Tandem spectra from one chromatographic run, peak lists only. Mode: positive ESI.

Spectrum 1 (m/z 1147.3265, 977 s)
{"mz_values": [1097.2300, 935.2570, 1113.3101, 1023.2160, 1097.6990, 951.0070, 1008.3450, 1040.9071, 951.3810, 740.9940, 876.4250, 1112.9081, 1124.9751, 1080.3990, 1096.3320, 1022.5090, 944.2030, 921.1990],
 "intensity_values": [100, 70, 64, 29, 28, 26, 24, 22, 22, 22, 19, 18, 17, 17, 17, 16, 15, 14]}

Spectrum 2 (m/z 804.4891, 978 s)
{"mz_values": [787.5060, 683.4000, 373.1900, 668.9640, 743.3281, 788.5000, 551.2920, 353.1930, 769.3920, 769.7080, 781.2940, 786.5310, 549.0440, 266.9870],
 "intensity_values": [100, 15, 12, 6, 4, 4, 3, 3, 3, 3, 2, 2, 2, 2]}

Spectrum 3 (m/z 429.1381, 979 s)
{"mz_values": [341.0421, 73.0400, 148.9480, 325.0080, 359.0750, 147.0741, 91.0240, 224.9771, 206.8750, 342.0360, 325.7251],
 "intensity_values": [100, 77, 40, 31, 18, 16, 8, 6, 4, 3, 2]}

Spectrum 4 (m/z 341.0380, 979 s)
{"mz_values": [73.0100, 325.0060, 90.9930],
 "intensity_values": [100, 35, 3]}

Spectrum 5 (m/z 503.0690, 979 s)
{"mz_values": [281.0150, 149.0270, 298.9701, 147.1080, 72.9550, 221.0320, 326.8550, 341.0540, 344.9720, 415.0350, 327.1970, 281.8340, 239.0830, 358.7551, 399.0781],
 "intensity_values": [100, 35, 25, 19, 18, 18, 15, 12, 11, 8, 6, 5, 4, 3, 2]}

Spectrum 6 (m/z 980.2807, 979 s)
{"mz_values": [299.0619, 355.0701, 359.0286, 429.0888, 221.0845, 281.0513, 415.0369, 239.0950, 341.0182, 225.0430, 149.0449, 285.0098, 503.1076, 167.0555, 295.1033, 344.9767, 400.9849, 475.0034],
 "intensity_values": [100, 92, 79, 51, 43, 43, 41, 40, 33, 31, 27, 14, 11, 11, 9, 8, 5, 5]}

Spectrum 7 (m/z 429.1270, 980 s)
{"mz_values": [73.0410, 340.9150, 149.0550, 147.0310, 324.9021, 341.3191, 358.9310, 326.2450, 358.0460, 342.8660, 372.2490],
 "intensity_values": [100, 56, 43, 30, 23, 23, 15, 8, 7, 5, 4]}

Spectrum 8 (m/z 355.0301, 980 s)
{"mz_values": [73.0771, 266.9041, 284.7040, 285.0410, 268.9530],
 "intensity_values": [100, 43, 14, 13, 13]}

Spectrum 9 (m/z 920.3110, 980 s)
{"mz_values": [369.0740, 903.5460, 295.1140, 281.0120, 884.9081, 902.9760, 715.7050, 443.1920, 295.8330, 904.0230, 784.4740, 884.3360, 648.7330, 442.1210, 901.8840, 444.9870, 516.1190, 787.5420],
 "intensity_values": [100, 40, 36, 27, 24, 23, 21, 20, 15, 15, 14, 13, 12, 11, 10, 10, 10, 9]}

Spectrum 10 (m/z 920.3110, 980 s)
{"mz_values": [239.0945, 299.0616, 225.0422, 295.1026, 808.1506, 369.1214, 167.0552, 574.6567, 471.9389, 278.8826, 133.0860, 254.0665, 161.0418, 137.8755, 122.0634, 163.1334],
 "intensity_values": [100, 65, 54, 41, 30, 28, 25, 24, 23, 22, 21, 21, 18, 17, 17, 16]}

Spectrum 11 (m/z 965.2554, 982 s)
{"mz_values": [692.7700, 828.8760, 760.7510, 487.0110, 429.1651, 896.8181, 624.9080, 355.0311, 431.1030, 340.9891, 504.1880, 488.5040, 414.0680, 556.7930, 325.0710, 502.9920, 357.0900, 947.8220],
 "intensity_values": [100, 88, 62, 45, 42, 41, 40, 35, 35, 32, 30, 30, 28, 27, 25, 24, 24, 22]}

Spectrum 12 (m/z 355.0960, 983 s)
{"mz_values": [73.0430, 267.0240, 285.1151, 268.9750],
 "intensity_values": [100, 54, 18, 17]}

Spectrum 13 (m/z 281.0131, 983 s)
{"mz_values": [265.0460, 72.9890, 265.8470, 248.7610, 267.0470],
 "intensity_values": [100, 32, 16, 16, 13]}

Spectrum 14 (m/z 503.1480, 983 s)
{"mz_values": [281.0660, 148.9171, 326.9801, 415.0070, 73.0750, 146.9840, 345.0810, 358.9560, 221.0820, 399.1820],
 "intensity_values": [100, 58, 41, 37, 20, 18, 13, 11, 10, 10]}

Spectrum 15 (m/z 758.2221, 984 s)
{"mz_values": [299.0614, 359.0282, 415.0367, 355.0698, 429.0883, 239.0945, 167.0550, 503.1072, 281.0509, 149.0444, 221.0840, 225.0425, 184.0728, 344.9765, 285.0094, 295.1021, 489.3058, 743.2837],
 "intensity_values": [100, 51, 35, 30, 26, 20, 16, 16, 16, 12, 9, 9, 7, 6, 4, 4, 3, 3]}

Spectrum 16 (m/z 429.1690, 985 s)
{"mz_values": [341.0690, 73.0471, 149.0600, 147.0500, 324.9900, 358.9991, 341.8780, 225.1320, 342.8060, 340.7200],
 "intensity_values": [100, 78, 62, 30, 29, 23, 5, 4, 2, 2]}

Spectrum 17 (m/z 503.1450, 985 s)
{"mz_values": [281.0070, 148.9471, 147.0470, 73.0461, 326.9230, 299.0800, 221.0540, 344.9960, 341.1530, 415.1801, 239.0880, 398.7460, 324.9071, 368.0150, 75.0000, 327.9530, 221.7610],
 "intensity_values": [100, 67, 38, 32, 28, 22, 16, 14, 14, 7, 6, 5, 3, 3, 3, 3, 2]}

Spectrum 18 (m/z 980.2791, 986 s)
{"mz_values": [299.0616, 359.0283, 355.0698, 429.0884, 239.0948, 415.0365, 225.0428, 221.0843, 281.0511, 167.0554, 149.0448, 341.0179, 285.0096, 503.1070, 344.9764, 295.1031, 418.9948, 475.0030],
 "intensity_values": [100, 78, 76, 45, 44, 34, 29, 25, 20, 18, 16, 16, 12, 9, 8, 6, 5, 4]}

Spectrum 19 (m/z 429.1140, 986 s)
{"mz_values": [341.0440, 73.0490, 148.9771, 325.1950, 359.1660, 281.0881, 324.8580, 358.8430, 207.0560, 147.0710, 209.0470, 284.9430, 225.0390, 341.9260],
 "intensity_values": [100, 91, 38, 31, 9, 9, 9, 9, 7, 7, 7, 5, 5, 4]}

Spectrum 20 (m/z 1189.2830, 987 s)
{"mz_values": [1157.1510, 1069.1780, 981.1080, 907.0671, 893.0320, 995.1921, 818.9940, 906.1281, 534.9990, 1068.1860, 355.0710, 460.9091, 745.0430, 980.1580, 535.9481, 833.0680, 818.0600, 536.9540],
 "intensity_values": [100, 77, 49, 48, 25, 21, 18, 17, 16, 15, 13, 13, 12, 11, 11, 11, 11, 10]}

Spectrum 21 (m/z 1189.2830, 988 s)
{"mz_values": [239.0947, 299.0618, 167.0551, 359.0286, 225.0427, 355.0699, 240.0955, 415.0371, 300.0619, 418.9958, 241.0920, 356.0711, 429.0882, 360.0288, 357.0674, 301.0587, 536.9692, 475.0035],
 "intensity_values": [100, 59, 47, 44, 36, 32, 22, 17, 15, 14, 14, 13, 12, 12, 12, 12, 11, 11]}

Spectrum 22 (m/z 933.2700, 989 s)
{"mz_values": [671.9152, 194.7758, 495.5974, 290.8293, 156.1689, 151.0731, 132.9179, 117.8370, 104.8759],
 "intensity_values": [100, 86, 85, 84, 71, 66, 64, 63, 47]}

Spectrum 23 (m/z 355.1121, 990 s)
{"mz_values": [72.9720, 267.0090, 285.0570, 267.8910, 73.9370, 91.0991, 251.0171, 284.1490],
 "intensity_values": [100, 31, 24, 10, 5, 5, 3, 3]}

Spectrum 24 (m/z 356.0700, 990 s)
{"mz_values": [73.0230, 266.9760, 284.9680, 267.9640, 285.9780, 269.2200, 74.0440, 268.8240, 90.8941, 267.3340, 287.3441],
 "intensity_values": [100, 46, 39, 25, 19, 9, 9, 7, 5, 4, 3]}

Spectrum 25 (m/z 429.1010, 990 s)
{"mz_values": [340.9450, 73.0620, 149.0231, 324.8460, 342.0160, 358.9530, 146.9241, 74.0730, 209.0040, 325.6660, 360.9740, 360.1640, 365.2580, 165.9480],
 "intensity_values": [100, 81, 25, 20, 16, 14, 12, 9, 8, 7, 5, 4, 3, 2]}

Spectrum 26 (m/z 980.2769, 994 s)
{"mz_values": [299.0617, 359.0285, 355.0699, 239.0950, 429.0886, 415.0367, 225.0429, 167.0554, 221.0844, 281.0512, 149.0449, 285.0096, 341.0184, 503.1071, 295.1032, 344.9764, 418.9948, 373.0804],
 "intensity_values": [100, 83, 70, 41, 41, 33, 28, 23, 20, 15, 13, 12, 11, 9, 8, 6, 5, 4]}

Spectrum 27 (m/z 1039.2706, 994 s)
{"mz_values": [355.0530, 340.9030, 355.9340, 767.6730, 503.0580, 428.9051, 1016.1540, 357.0170, 979.6120, 561.9780, 561.3810, 415.1110, 1015.7891, 505.1320, 683.0250, 970.8510, 699.8441, 472.9751],
 "intensity_values": [100, 64, 58, 56, 44, 42, 39, 31, 30, 26, 26, 25, 25, 23, 22, 22, 21, 21]}

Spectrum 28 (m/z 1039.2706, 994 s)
{"mz_values": [299.0618, 832.3260, 356.0711, 670.3752, 355.0693, 243.2602, 361.8084, 175.9330],
 "intensity_values": [100, 77, 74, 70, 69, 67, 65, 58]}

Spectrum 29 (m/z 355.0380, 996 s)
{"mz_values": [73.0331, 267.0730, 284.9691, 268.9740, 267.9890, 285.9610],
 "intensity_values": [100, 34, 32, 7, 4, 3]}

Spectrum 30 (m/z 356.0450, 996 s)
{"mz_values": [73.0471, 266.9271, 284.9970, 285.9630, 267.9471, 74.0140, 268.8610, 91.0490, 269.2480, 270.0001],
 "intensity_values": [100, 40, 35, 17, 10, 8, 6, 4, 3, 3]}

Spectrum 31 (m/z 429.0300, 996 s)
{"mz_values": [341.0210, 72.9611, 148.8850, 147.0651, 325.0150, 358.9820, 225.0821, 324.7061, 151.0410, 342.3100, 342.9350],
 "intensity_values": [100, 67, 31, 29, 17, 16, 7, 6, 5, 3, 2]}

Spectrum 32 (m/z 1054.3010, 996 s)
{"mz_values": [355.0696, 299.0613, 356.0702, 239.0945, 359.0281, 221.0840, 225.0425, 149.0445, 415.0364, 300.0618, 281.0507, 360.0289, 429.0883, 341.0178, 285.0092, 430.0890, 416.0368, 167.0551],
 "intensity_values": [100, 75, 50, 43, 42, 35, 31, 23, 23, 23, 21, 20, 18, 16, 15, 13, 12, 11]}

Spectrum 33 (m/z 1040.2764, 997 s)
{"mz_values": [590.1744, 545.6020, 695.4703, 712.5556, 348.9170, 514.7955, 513.9317, 162.0445, 272.3104, 139.8378, 113.1123],
 "intensity_values": [100, 87, 83, 82, 80, 78, 76, 73, 71, 56, 43]}

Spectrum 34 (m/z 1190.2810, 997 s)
{"mz_values": [1158.2230, 1070.0880, 1084.1891, 982.1310, 996.1981, 908.0350, 894.1400, 819.1381, 431.0511, 981.1591, 1083.2640, 429.0390, 817.9800, 462.8311, 1157.2361, 402.8920, 907.1141, 430.0710],
 "intensity_values": [100, 75, 73, 70, 49, 36, 29, 28, 25, 20, 20, 17, 16, 15, 14, 14, 14, 13]}

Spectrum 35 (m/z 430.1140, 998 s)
{"mz_values": [73.0031, 340.9980, 342.0171, 149.0421, 325.0710, 147.0730, 359.0670, 326.0121, 343.0360, 360.0100, 74.0340, 149.9630, 148.0461, 91.0340, 225.0381, 327.0270, 207.1000, 208.0510],
 "intensity_values": [100, 62, 50, 45, 25, 24, 14, 14, 10, 9, 9, 9, 5, 5, 5, 5, 3, 2]}

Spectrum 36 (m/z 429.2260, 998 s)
{"mz_values": [73.0230, 341.0250, 149.0500, 341.9401, 325.0291, 147.0580, 358.9600, 325.9540, 359.9471, 150.0300, 74.0431, 91.0820, 225.0470, 148.0540, 207.0591, 358.3150, 342.8791],
 "intensity_values": [100, 85, 57, 48, 30, 28, 26, 15, 13, 11, 11, 7, 7, 5, 4, 3, 3]}

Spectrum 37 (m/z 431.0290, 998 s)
{"mz_values": [73.0220, 342.0000, 343.0250, 149.0081, 147.0271, 341.0390, 325.9900, 150.0121, 74.0180, 327.0091, 359.9510, 361.0300, 150.9971, 148.0350, 75.0421, 325.0060, 91.0610, 359.0400],
 "intensity_values": [100, 57, 54, 47, 22, 22, 19, 19, 17, 17, 17, 14, 10, 10, 9, 8, 7, 7]}

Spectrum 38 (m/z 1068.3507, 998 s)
{"mz_values": [369.1480, 355.0320, 443.1521, 429.1010, 340.9380, 517.1470, 961.4651, 325.0381, 503.1090, 830.3110, 370.0560, 932.3921, 441.3051, 1022.8301, 414.9540, 682.4700, 382.8721, 429.6940],
 "intensity_values": [100, 33, 21, 21, 11, 9, 8, 6, 6, 5, 5, 4, 3, 3, 3, 3, 3, 3]}

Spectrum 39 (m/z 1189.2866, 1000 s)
{"mz_values": [355.0687, 239.0945, 167.0550, 299.0603, 800.2827, 504.2026, 362.4454, 324.3907, 379.8763, 127.8700, 187.0120, 117.1528, 126.9100, 121.0619, 134.1695],
 "intensity_values": [100, 96, 91, 86, 73, 58, 56, 50, 49, 47, 47, 46, 38, 38, 38]}

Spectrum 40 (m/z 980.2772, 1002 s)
{"mz_values": [299.0616, 359.0284, 355.0699, 239.0947, 429.0886, 415.0367, 225.0427, 167.0552, 221.0842, 281.0510, 149.0446, 285.0095, 341.0186, 503.1077, 418.9954, 295.1029, 344.9760, 475.0022],
 "intensity_values": [100, 79, 73, 46, 41, 31, 28, 22, 17, 16, 12, 10, 9, 8, 7, 6, 6, 5]}

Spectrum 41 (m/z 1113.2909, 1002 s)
{"mz_values": [1081.3650, 430.0110, 429.1581, 1007.1021, 431.0811, 636.1800, 326.9321, 355.0130, 341.0470, 563.0820, 357.0930, 919.1830, 413.9850, 487.0690, 325.0531, 503.2110, 488.9510, 415.0470],
 "intensity_values": [100, 97, 78, 66, 66, 62, 57, 53, 52, 47, 44, 39, 38, 38, 37, 34, 34, 32]}

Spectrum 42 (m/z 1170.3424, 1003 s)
{"mz_values": [1140.3749, 551.4589, 595.2888, 546.1786, 342.9612, 803.6572, 181.8941, 191.9157, 133.8557, 109.8687],
 "intensity_values": [100, 98, 92, 91, 89, 86, 73, 71, 58, 54]}

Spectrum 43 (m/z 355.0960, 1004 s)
{"mz_values": [73.0211, 267.0180, 284.9470, 73.9400, 268.2061, 90.8651, 270.0650, 286.1480, 269.2060, 323.1990, 268.7210],
 "intensity_values": [100, 37, 13, 6, 6, 6, 4, 3, 3, 3, 3]}

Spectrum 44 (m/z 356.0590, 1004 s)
{"mz_values": [73.0530, 266.9540, 285.0070, 286.0630, 270.9101, 339.6950, 91.0911, 340.1841, 268.1460, 269.8920, 268.8330, 73.9380],
 "intensity_values": [100, 63, 41, 8, 7, 7, 7, 4, 4, 4, 3, 2]}

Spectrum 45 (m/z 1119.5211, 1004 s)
{"mz_values": [299.9680, 827.7706, 318.2121, 591.4570, 655.4932, 634.7907, 165.9233, 621.1136, 392.7186, 716.6282, 197.9612, 129.0896, 110.0926, 114.0188, 125.0037, 107.0506],
 "intensity_values": [100, 100, 95, 93, 92, 91, 85, 84, 81, 80, 80, 57, 55, 52, 52, 48]}

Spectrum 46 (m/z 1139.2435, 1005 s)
{"mz_values": [1033.2280, 885.2280, 1107.3140, 959.4350, 1117.6450, 854.0800, 1037.6281, 958.9920, 1073.3490, 1094.7390, 589.3160, 1122.1360, 1063.8650, 453.2160, 819.6221, 369.2630, 1013.4180, 1004.1050],
 "intensity_values": [100, 39, 30, 26, 25, 22, 20, 19, 18, 17, 17, 16, 15, 15, 14, 14, 13, 13]}

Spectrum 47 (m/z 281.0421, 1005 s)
{"mz_values": [264.8950, 249.1040],
 "intensity_values": [100, 34]}

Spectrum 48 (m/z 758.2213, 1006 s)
{"mz_values": [299.0613, 359.0280, 415.0361, 429.0882, 355.0696, 239.0945, 167.0550, 281.0511, 503.1052, 221.0841, 225.0426, 147.1133, 147.1056, 344.9762, 717.1354, 149.0446, 341.0168, 147.0971],
 "intensity_values": [100, 49, 40, 34, 31, 24, 19, 15, 15, 12, 12, 9, 8, 8, 7, 6, 6, 6]}

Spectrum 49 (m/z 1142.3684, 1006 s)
{"mz_values": [369.1500, 429.0100, 355.0850, 370.3260, 443.1521, 369.9340, 430.0900, 340.9540, 813.1091, 444.0450, 504.1400, 1120.1781, 342.1000, 416.0021, 444.3550, 1036.0980, 441.1580, 941.9240],
 "intensity_values": [100, 67, 36, 32, 32, 23, 19, 19, 10, 10, 9, 9, 9, 9, 8, 7, 7, 6]}

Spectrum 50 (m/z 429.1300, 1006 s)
{"mz_values": [72.9990, 341.0460, 149.0301, 359.0521, 341.9430, 324.9090, 340.7330, 147.1131, 325.2240, 325.9990, 91.0040, 207.1960, 225.0321],
 "intensity_values": [100, 70, 47, 30, 22, 22, 18, 17, 15, 10, 8, 5, 5]}

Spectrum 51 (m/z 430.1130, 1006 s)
{"mz_values": [73.0100, 340.9731, 342.0211, 149.0130, 324.8710, 147.0750, 148.1270, 361.0840, 341.3250, 325.8900, 325.3150, 359.2790, 358.9760, 327.0981, 342.7490, 283.1000, 167.0350, 359.7970],
 "intensity_values": [100, 84, 68, 58, 35, 29, 23, 12, 10, 10, 9, 8, 8, 6, 6, 5, 4, 4]}

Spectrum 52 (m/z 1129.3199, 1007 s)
{"mz_values": [355.0696, 299.0614, 359.0282, 239.0947, 356.0702, 225.0426, 221.0842, 357.0674, 429.0882, 360.0286, 300.0620, 361.0260, 149.0447, 167.0552, 430.0890, 285.0094, 431.0866, 301.0589],
 "intensity_values": [100, 75, 68, 60, 43, 39, 35, 33, 33, 28, 24, 22, 21, 21, 19, 19, 18, 18]}

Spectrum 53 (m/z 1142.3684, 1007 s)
{"mz_values": [239.0943, 299.0613, 355.0691, 225.0423, 221.0840, 295.1022, 359.0275, 167.0551, 300.0608, 240.0947, 369.1208, 369.0839, 360.0280, 356.0703, 429.0868, 593.0535, 415.0334, 695.2136],
 "intensity_values": [100, 79, 66, 60, 56, 35, 34, 34, 29, 27, 22, 22, 21, 19, 17, 17, 16, 16]}

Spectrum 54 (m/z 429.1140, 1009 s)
{"mz_values": [73.0541, 341.1040, 149.0480, 342.2831, 147.0190, 358.8830, 149.9201, 324.8060, 325.2460, 226.9470, 360.1200],
 "intensity_values": [100, 63, 48, 27, 25, 23, 7, 7, 6, 4, 3]}

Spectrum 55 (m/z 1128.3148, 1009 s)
{"mz_values": [355.0694, 299.0612, 359.0279, 239.0944, 356.0700, 225.0424, 429.0881, 221.0839, 360.0284, 167.0550, 430.0887, 300.0616, 415.0361, 285.0091, 149.0444, 240.0949, 416.0362, 281.0506],
 "intensity_values": [100, 75, 69, 61, 41, 39, 38, 28, 28, 26, 24, 23, 19, 17, 14, 13, 10, 10]}

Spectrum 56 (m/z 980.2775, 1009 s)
{"mz_values": [299.0616, 359.0284, 355.0699, 239.0947, 429.0887, 225.0426, 415.0368, 167.0551, 221.0841, 281.0511, 149.0446, 285.0097, 503.1074, 341.0178, 344.9757, 418.9960, 373.0807, 295.1022],
 "intensity_values": [100, 74, 73, 42, 40, 33, 30, 20, 19, 15, 12, 12, 9, 8, 7, 5, 5, 5]}

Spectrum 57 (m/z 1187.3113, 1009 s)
{"mz_values": [429.1281, 355.0470, 1155.3590, 1067.1760, 413.1040, 993.1000, 1171.2450, 1164.5710, 356.0441, 817.0740, 503.1380, 430.0551, 1160.1600, 622.9910, 950.3491, 489.2971, 1153.0850, 357.1660],
 "intensity_values": [100, 91, 62, 56, 45, 44, 40, 38, 37, 37, 35, 32, 32, 29, 28, 28, 28, 27]}

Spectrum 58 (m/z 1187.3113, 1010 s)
{"mz_values": [239.0948, 299.0613, 508.2520, 225.0430, 355.0698, 556.0582, 357.0656, 360.0293, 297.7675, 999.1085, 1012.9175, 359.0273, 856.4146, 431.3687, 167.0552, 241.0885, 244.0187, 198.0239],
 "intensity_values": [100, 81, 60, 59, 58, 52, 51, 51, 50, 50, 48, 46, 45, 44, 44, 42, 40, 37]}

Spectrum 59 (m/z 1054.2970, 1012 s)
{"mz_values": [355.0700, 299.0617, 239.0950, 359.0285, 356.0703, 300.0623, 225.0428, 360.0288, 221.0844, 415.0368, 167.0554, 429.0887, 285.0097, 149.0448, 281.0512, 240.0951, 416.0376, 430.0899],
 "intensity_values": [100, 86, 63, 56, 52, 30, 30, 27, 26, 25, 23, 18, 16, 16, 15, 14, 14, 13]}

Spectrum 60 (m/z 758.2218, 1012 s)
{"mz_values": [299.0616, 359.0283, 415.0367, 429.0886, 355.0697, 239.0947, 281.0511, 225.0427, 167.0553, 503.1074, 221.0847, 149.0447, 344.9767, 603.7703, 295.1028, 475.0039, 512.6528, 720.3323],
 "intensity_values": [100, 57, 31, 30, 30, 25, 18, 16, 14, 12, 10, 10, 7, 6, 5, 5, 5, 5]}

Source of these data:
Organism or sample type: Komagataella phaffii
Acquired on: Orbitrap ID-X
Method: reverse phase, positive mode, MSn (MS3) on Orbitrap ID-X
Material: yeast cells
Dataset: Komagataella phaffii lipids RP IDX
Repository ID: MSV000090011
